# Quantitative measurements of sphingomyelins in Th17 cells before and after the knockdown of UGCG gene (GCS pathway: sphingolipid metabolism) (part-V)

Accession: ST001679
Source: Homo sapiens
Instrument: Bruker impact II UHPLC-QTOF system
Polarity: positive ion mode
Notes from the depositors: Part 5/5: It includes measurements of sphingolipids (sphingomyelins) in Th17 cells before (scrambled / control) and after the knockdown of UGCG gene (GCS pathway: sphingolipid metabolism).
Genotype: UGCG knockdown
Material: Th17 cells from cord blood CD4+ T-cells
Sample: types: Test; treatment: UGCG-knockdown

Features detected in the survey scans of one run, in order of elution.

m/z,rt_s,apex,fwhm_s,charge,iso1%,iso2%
275.163,274,1.2e3,11,-,-,-
643.208,274,1.1e3,4,-,-,-
551.369,274,1.0e3,5,1,38,-
644.206,274,7.6e2,4,-,-,-
535.395,274,7.5e2,8,-,-,-
493.171,275,2.2e3,4,1,28,26
491.173,275,2.2e3,4,-,-,-
525.227,275,1.7e3,5,-,-,-
430.179,275,9.4e2,3,-,-,-
543.340,275,7.8e2,9,-,-,-
399.345,275,3.2e3,10,1,32,-
421.326,275,2.4e3,10,1,34,-
450.147,275,1.3e3,4,-,-,-
428.239,275,1.2e3,9,-,-,-
601.421,275,1.0e3,8,1,59,-
452.145,275,1.0e3,4,-,-,-
706.511,275,9.0e2,4,-,-,-
412.204,275,8.7e2,4,-,-,-
329.242,275,8.4e2,4,-,-,-
796.610,275,8.2e2,4,-,-,-
385.331,275,7.4e2,6,-,-,-
367.316,276,4.5e3,4,1,29,-
307.259,276,1.6e3,6,-,-,-
467.311,276,4.4e3,4,1,37,14
383.290,276,3.1e3,4,1,24,-
451.337,276,1.8e3,4,1,42,-
573.415,276,9.9e2,6,2,80,-
321.314,276,9.4e2,3,-,-,-
411.346,276,8.2e2,5,-,-,-
500.156,276,7.5e2,2,-,-,-
365.301,277,1.4e3,5,-,-,-
343.319,277,1.2e3,5,-,-,-
675.674,277,8.8e2,2,-,-,-
468.249,277,8.6e2,4,-,-,-
552.481,277,3.7e3,4,1,39,-
414.301,277,1.2e3,6,-,-,-
455.311,277,8.1e2,15,-,-,-
438.305,277,8.0e2,16,-,-,-
599.404,278,1.8e3,6,1,39,-
477.353,278,1.7e3,4,1,43,-
564.400,278,1.2e3,5,-,-,-
289.021,278,1.2e3,207,-,-,-
308.052,278,1.1e3,40,-,-,-
381.274,278,8.4e2,6,-,-,-
493.327,278,4.7e3,8,1,33,12
750.560,278,1.7e3,5,1,51,-
624.539,278,1.6e3,6,1,48,-
816.567,278,1.3e3,7,2,71,-
565.401,278,9.2e2,8,-,-,-
437.301,279,2.7e3,11,-,-,-
794.554,279,1.2e3,8,-,-,-
553.405,280,3.5e3,8,1,37,13
551.400,280,1.0e3,5,2,65,-
258.277,280,9.2e2,15,-,-,-
569.379,281,4.4e3,7,-,-,-
513.414,281,1.7e3,10,1,50,-
571.382,281,9.3e2,6,-,-,-
611.405,281,1.3e3,5,1,47,-
493.346,282,3.9e3,3,-,-,-
403.376,282,2.8e3,6,1,28,-
270.241,282,1.1e3,5,-,-,-
327.252,282,9.6e2,4,-,-,-
570.382,282,1.5e3,7,-,-,-
1159.673,282,1.2e3,4,1,80,38
528.471,282,1.2e3,4,-,-,-
795.055,282,1.2e3,7,-,-,-
242.879,282,1.2e3,120,-,-,-
532.340,282,9.6e2,4,-,-,-
573.366,282,7.5e2,6,-,-,-
433.329,283,1.5e3,11,-,-,-
772.541,283,1.2e3,10,2,88,-
471.285,283,1.8e3,12,1,41,-
425.247,283,9.0e2,4,-,-,-
552.194,284,5.1e3,4,1,43,36
722.528,284,1.8e3,4,1,40,-
612.161,284,4.1e3,5,1,55,43
371.100,284,1.9e3,5,1,30,29
519.343,284,1.6e3,4,-,-,-
797.159,284,1.5e3,4,-,-,-
798.159,284,1.2e3,4,-,-,-
682.580,284,1.1e3,6,1,58,-
464.429,285,3.4e3,4,1,27,-
447.402,285,1.2e3,5,1,34,-
799.157,285,1.1e3,4,1,54,-
688.428,285,2.3e3,5,1,44,-
672.454,285,1.2e3,4,1,44,-
517.343,285,8.4e2,4,-,-,-
522.470,286,9.8e2,6,-,-,-
808.429,286,7.6e2,6,-,-,-
750.527,287,1.4e3,8,2,87,-
592.490,287,1.0e3,5,-,-,-
701.407,287,8.6e2,17,-,-,-
996.709,287,7.3e2,4,-,-,-
613.420,287,5.2e3,6,1,42,20
729.015,287,9.3e2,7,-,-,-
597.445,288,1.1e3,7,1,57,-
467.383,288,8.8e2,5,-,-,-
420.403,288,2.4e3,4,1,35,-
363.075,288,1.0e3,8,-,-,-
462.424,288,8.3e2,5,1,46,-
483.358,289,1.2e3,5,-,-,-
261.147,289,9.1e2,5,-,-,-
545.358,289,7.8e2,5,1,45,-
745.583,290,1.9e3,5,1,45,-
536.370,290,8.8e2,5,-,-,-
706.499,290,1.2e3,10,2,80,-
579.377,290,1.2e3,5,1,38,-
684.488,290,8.6e2,9,-,-,-
461.418,291,1.6e3,6,-,-,-
478.445,291,1.4e3,5,1,33,-
776.576,291,3.9e3,7,1,47,-
714.444,291,1.4e3,10,1,62,36
490.230,291,1.4e3,4,-,-,-
581.395,291,9.4e2,7,-,-,-
359.350,292,2.6e3,4,-,-,-
491.230,292,8.8e2,3,-,-,-
548.449,292,8.0e2,5,-,-,-
774.561,292,2.5e3,13,1,57,-
381.333,292,1.3e3,4,-,-,-
376.377,292,1.1e3,4,-,-,-
550.385,292,1.1e3,4,-,-,-
684.989,292,9.6e2,4,-,-,-
662.795,292,9.1e2,7,3,64,-
698.471,292,9.0e2,9,-,-,-
397.305,293,9.6e2,4,-,-,-
703.386,293,1.2e3,4,1,30,-
662.470,293,1.0e3,10,-,-,-
414.069,293,8.0e2,77,-,-,-
580.511,294,9.5e2,6,-,-,-
722.528,294,1.3e3,3,1,46,-
750.559,294,1.2e3,5,1,47,-
908.660,295,8.9e2,5,1,52,-
653.467,295,7.7e2,7,-,-,-
244.877,295,1.4e3,67,-,-,-
647.786,295,9.2e2,6,3,73,-
393.293,295,8.3e2,59,-,-,-
377.325,295,8.1e2,68,-,-,-
608.425,295,8.0e2,6,-,-,-
633.110,296,1.2e3,5,3,105,-
724.495,296,8.9e2,10,-,-,-
243.286,296,7.4e2,65,-,-,-
483.450,296,1.1e3,5,-,-,-
521.405,296,8.6e2,4,-,-,-
673.525,296,7.3e2,12,-,-,-
822.618,297,1.7e3,4,1,55,-
627.438,297,7.8e2,16,-,-,-
505.432,297,7.7e2,3,-,-,-
536.486,297,2.7e3,6,-,-,-
740.459,297,1.3e3,10,-,-,-
399.345,298,1.1e3,8,-,-,-
1231.727,298,1.6e3,4,1,78,44
618.436,299,1.4e3,8,3,85,-
604.428,299,7.9e2,7,-,-,-
864.637,299,7.6e2,5,-,-,-
440.297,299,1.5e3,5,-,-,-
537.489,299,9.8e2,6,-,-,-
896.621,299,8.7e2,5,2,77,-
465.332,300,2.2e3,5,1,35,-
456.271,300,1.9e3,5,-,-,-
603.759,300,1.2e3,5,-,-,-
844.093,300,7.3e2,7,-,-,-
593.395,300,3.2e3,6,1,41,-
427.376,300,2.0e3,5,1,30,-
728.519,301,4.7e3,14,1,51,-
383.329,301,3.0e3,8,-,-,-
664.488,301,2.0e3,5,1,47,-
435.368,301,1.5e3,6,-,-,-
449.359,301,1.3e3,4,1,48,-
241.886,301,8.8e2,78,-,-,-
397.413,301,2.8e3,5,1,35,-
291.054,301,1.2e3,254,-,-,-
609.444,301,1.1e3,7,2,58,-
604.094,301,1.1e3,6,-,-,-
875.109,301,1.0e3,7,-,-,-
256.904,301,8.9e2,61,-,-,-
638.554,301,8.7e2,6,-,-,-
577.418,301,8.3e2,8,-,-,-
843.589,301,7.8e2,9,1,50,-
595.408,302,2.1e3,6,1,56,34
609.441,302,1.4e3,6,2,48,-
500.362,302,9.2e2,3,-,-,-
469.362,302,8.0e2,4,-,-,-
717.402,302,1.7e3,4,1,39,-
695.152,302,8.2e2,6,3,122,-
447.266,303,3.8e3,5,1,33,49
716.227,303,1.4e3,4,1,68,54
680.811,303,1.1e3,8,-,-,-
820.606,303,7.4e2,6,-,-,-
852.595,303,1.4e3,8,2,93,-
874.608,303,1.1e3,8,1,58,-
429.372,303,7.4e2,4,-,-,-
254.906,304,2.7e3,134,-,-,-
636.494,304,1.8e3,4,1,43,-
593.155,304,1.0e3,4,-,-,-
574.407,304,9.6e2,12,3,83,-
469.327,304,5.6e3,5,1,38,10
594.528,304,2.6e3,6,1,35,-
550.292,304,2.4e3,4,1,44,56
814.595,304,1.6e3,4,1,51,-
307.189,304,1.0e3,4,-,-,-
